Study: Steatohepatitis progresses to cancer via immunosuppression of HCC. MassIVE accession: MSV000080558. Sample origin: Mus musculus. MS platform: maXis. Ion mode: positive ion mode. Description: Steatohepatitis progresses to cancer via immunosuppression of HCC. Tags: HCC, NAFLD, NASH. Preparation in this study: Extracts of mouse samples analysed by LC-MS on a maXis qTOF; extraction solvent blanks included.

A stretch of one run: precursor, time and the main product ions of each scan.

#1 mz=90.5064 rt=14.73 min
| m/z | RA % |
| --- | --- |
| 87.004 | 100 |
| 88.004 | 57 |
| 77.999 | 14 |
| 78.999 | 8 |
| 89.002 | 6 |
| 79.019 | 4 |

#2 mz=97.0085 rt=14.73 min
| m/z | RA % |
| --- | --- |
| 87.003 | 100 |
| 95.008 | 19 |
| 89.994 | 14 |
| 88.949 | 14 |
| 95.094 | 10 |
| 88.996 | 8 |
| 97.006 | 6 |
| 92.886 | 6 |

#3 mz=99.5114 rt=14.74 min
| m/z | RA % |
| --- | --- |
| 87.004 | 100 |
| 97.009 | 92 |
| 96.009 | 69 |
| 88.004 | 62 |
| 98.007 | 51 |
| 89.002 | 24 |
| 77.998 | 19 |
| 78.996 | 11 |
| 90.948 | 6 |
| 91.003 | 5 |
| 82.994 | 4 |
| 90.934 | 4 |

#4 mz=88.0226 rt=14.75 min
| m/z | RA % |
| --- | --- |
| 86.006 | 100 |
| 77.998 | 74 |
| 82.996 | 12 |
| 74.934 | 7 |
| 84.060 | 6 |
| 77.000 | 6 |

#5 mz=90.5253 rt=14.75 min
| m/z | RA % |
| --- | --- |
| 87.003 | 100 |
| 88.004 | 24 |
| 77.999 | 17 |
| 88.023 | 5 |
| 79.018 | 4 |
| 79.000 | 3 |
| 82.995 | 3 |

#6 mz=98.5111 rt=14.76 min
| m/z | RA % |
| --- | --- |
| 87.004 | 100 |
| 96.008 | 81 |
| 97.008 | 32 |
| 88.004 | 19 |
| 77.999 | 19 |
| 89.002 | 8 |
| 86.006 | 6 |
| 90.945 | 4 |
| 82.996 | 3 |

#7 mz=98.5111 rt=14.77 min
| m/z | RA % |
| --- | --- |
| 87.003 | 100 |
| 96.008 | 54 |
| 97.009 | 21 |
| 77.998 | 14 |
| 86.006 | 9 |
| 88.006 | 7 |
| 90.950 | 6 |
| 95.009 | 4 |
| 78.996 | 4 |

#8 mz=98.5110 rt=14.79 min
| m/z | RA % |
| --- | --- |
| 87.004 | 100 |
| 96.008 | 37 |
| 77.998 | 17 |
| 97.008 | 15 |
| 88.004 | 12 |
| 86.004 | 8 |
| 88.951 | 4 |
| 87.122 | 3 |

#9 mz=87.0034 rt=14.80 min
| m/z | RA % |
| --- | --- |
| 86.006 | 100 |
| 87.001 | 13 |
| 86.090 | 10 |

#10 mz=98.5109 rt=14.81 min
| m/z | RA % |
| --- | --- |
| 87.003 | 100 |
| 96.008 | 46 |
| 77.998 | 25 |
| 97.009 | 15 |
| 88.004 | 11 |
| 90.947 | 8 |
| 95.011 | 4 |
| 86.006 | 4 |
| 79.004 | 3 |

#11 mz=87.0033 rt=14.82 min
| m/z | RA % |
| --- | --- |
| 87.004 | 100 |
| 76.999 | 41 |
| 75.011 | 34 |
| 84.013 | 29 |
| 77.998 | 28 |

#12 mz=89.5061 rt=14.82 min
| m/z | RA % |
| --- | --- |
| 87.003 | 100 |
| 77.998 | 13 |
| 86.006 | 8 |
| 82.996 | 4 |

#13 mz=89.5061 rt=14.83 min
| m/z | RA % |
| --- | --- |
| 87.003 | 100 |
| 77.999 | 15 |
| 86.006 | 7 |
| 88.003 | 3 |

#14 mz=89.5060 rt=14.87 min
| m/z | RA % |
| --- | --- |
| 87.004 | 100 |
| 77.999 | 14 |
| 86.006 | 10 |

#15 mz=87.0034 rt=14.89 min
| m/z | RA % |
| --- | --- |
| 77.001 | 100 |
| 84.012 | 38 |
| 87.001 | 27 |
| 77.997 | 16 |

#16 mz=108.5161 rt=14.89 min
| m/z | RA % |
| --- | --- |
| 87.003 | 100 |
| 96.008 | 59 |
| 77.998 | 22 |
| 86.006 | 13 |
| 99.947 | 8 |
| 105.013 | 4 |
| 95.011 | 3 |
| 77.001 | 3 |

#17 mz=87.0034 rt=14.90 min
| m/z | RA % |
| --- | --- |
| 87.003 | 100 |
| 84.015 | 98 |
| 76.999 | 66 |
| 79.000 | 45 |
| 82.997 | 35 |

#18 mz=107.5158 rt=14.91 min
| m/z | RA % |
| --- | --- |
| 86.005 | 100 |
| 95.011 | 96 |
| 93.019 | 80 |
| 87.003 | 55 |
| 84.016 | 37 |
| 88.952 | 25 |
| 96.002 | 21 |
| 77.001 | 18 |
| 77.996 | 17 |
| 105.019 | 17 |
| 75.007 | 16 |
| 102.026 | 16 |
| 97.953 | 13 |
| 76.981 | 12 |
| 79.020 | 11 |
| 97.006 | 11 |
| 97.024 | 10 |
| 99.942 | 8 |

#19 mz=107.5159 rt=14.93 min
| m/z | RA % |
| --- | --- |
| 86.006 | 100 |
| 95.008 | 56 |
| 77.001 | 37 |
| 87.003 | 29 |
| 78.001 | 26 |
| 84.013 | 24 |
| 96.006 | 23 |
| 97.953 | 14 |
| 99.015 | 12 |
| 75.010 | 11 |
| 90.900 | 11 |
| 88.951 | 10 |
| 84.998 | 10 |
| 91.003 | 9 |
| 105.030 | 8 |
| 82.982 | 8 |
| 85.942 | 8 |
| 93.013 | 7 |

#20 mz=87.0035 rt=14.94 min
| m/z | RA % |
| --- | --- |
| 84.015 | 100 |
| 77.001 | 27 |
| 75.008 | 21 |

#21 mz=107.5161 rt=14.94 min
| m/z | RA % |
| --- | --- |
| 86.007 | 100 |
| 93.018 | 40 |
| 98.016 | 35 |
| 84.017 | 32 |
| 96.009 | 26 |
| 88.948 | 26 |
| 87.004 | 17 |
| 95.012 | 15 |
| 76.998 | 15 |
| 75.009 | 14 |
| 104.016 | 12 |

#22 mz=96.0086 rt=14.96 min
| m/z | RA % |
| --- | --- |
| 87.004 | 100 |
| 96.008 | 28 |
| 86.007 | 16 |
| 77.999 | 10 |
| 90.947 | 5 |
| 77.003 | 3 |

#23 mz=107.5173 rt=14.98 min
| m/z | RA % |
| --- | --- |
| 87.004 | 100 |
| 96.009 | 35 |
| 77.999 | 18 |
| 86.006 | 14 |
| 99.947 | 9 |
| 95.012 | 7 |
| 82.997 | 4 |
| 99.013 | 4 |

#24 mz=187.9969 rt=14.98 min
| m/z | RA % |
| --- | --- |
| 163.938 | 100 |
| 145.952 | 60 |
| 164.983 | 47 |
| 114.972 | 41 |
| 145.927 | 41 |
| 181.946 | 39 |
| 146.959 | 35 |
| 97.964 | 26 |
| 90.947 | 24 |
| 113.964 | 24 |
| 160.954 | 24 |
| 118.940 | 23 |
| 158.011 | 23 |
| 162.990 | 23 |
| 141.959 | 21 |
| 166.973 | 21 |
| 84.961 | 21 |
| 129.967 | 21 |
| 128.949 | 20 |
| 155.974 | 19 |
| 118.966 | 19 |
| 133.001 | 19 |

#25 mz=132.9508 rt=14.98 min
| m/z | RA % |
| --- | --- |
| 113.962 | 100 |
| 90.947 | 38 |
| 86.096 | 26 |
| 100.942 | 25 |
| 115.963 | 18 |
| 108.957 | 9 |
| 89.003 | 8 |
| 116.970 | 8 |
| 109.017 | 7 |
| 88.002 | 6 |
| 121.966 | 6 |
| 97.009 | 4 |
| 97.095 | 4 |
| 90.902 | 4 |
| 96.009 | 4 |
| 94.010 | 4 |
| 127.000 | 4 |
| 98.008 | 3 |
| 114.971 | 3 |

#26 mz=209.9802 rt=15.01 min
| m/z | RA % |
| --- | --- |
| 84.960 | 100 |
| 125.985 | 31 |
| 141.954 | 21 |
| 189.975 | 21 |
| 157.985 | 17 |
| 139.971 | 16 |
| 127.972 | 15 |
| 168.923 | 15 |
| 143.995 | 15 |
| 84.937 | 13 |
| 207.984 | 13 |
| 130.960 | 12 |
| 130.979 | 12 |
| 167.963 | 12 |
| 175.901 | 12 |
| 180.980 | 12 |
| 98.104 | 11 |
| 167.021 | 11 |
| 204.021 | 11 |
| 169.013 | 11 |
| 177.003 | 11 |
| 186.968 | 11 |

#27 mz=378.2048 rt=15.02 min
| m/z | RA % |
| --- | --- |
| 355.191 | 100 |
| 335.163 | 60 |
| 337.179 | 37 |
| 356.196 | 21 |
| 336.174 | 20 |
| 204.882 | 14 |
| 316.827 | 13 |
| 353.194 | 11 |
| 126.983 | 10 |
| 354.190 | 10 |
| 233.801 | 9 |
| 200.866 | 9 |
| 164.997 | 8 |
| 189.033 | 8 |
| 257.009 | 8 |
| 324.841 | 7 |
| 337.215 | 7 |
| 153.024 | 7 |
| 178.887 | 7 |
| 165.972 | 7 |
| 232.893 | 7 |
| 292.911 | 7 |

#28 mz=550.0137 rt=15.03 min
| m/z | RA % |
| --- | --- |
| 526.989 | 100 |
| 115.957 | 20 |
| 527.494 | 18 |
| 133.967 | 15 |
| 321.923 | 9 |
| 527.997 | 7 |
| 342.917 | 6 |
| 538.499 | 6 |
| 134.970 | 5 |
| 229.922 | 5 |
| 523.964 | 4 |
| 254.971 | 4 |
| 167.937 | 4 |
| 248.916 | 4 |
| 247.931 | 4 |
| 320.916 | 4 |
| 525.998 | 4 |
| 508.993 | 4 |
| 451.959 | 4 |
| 319.927 | 4 |
| 518.498 | 3 |
| 185.944 | 3 |
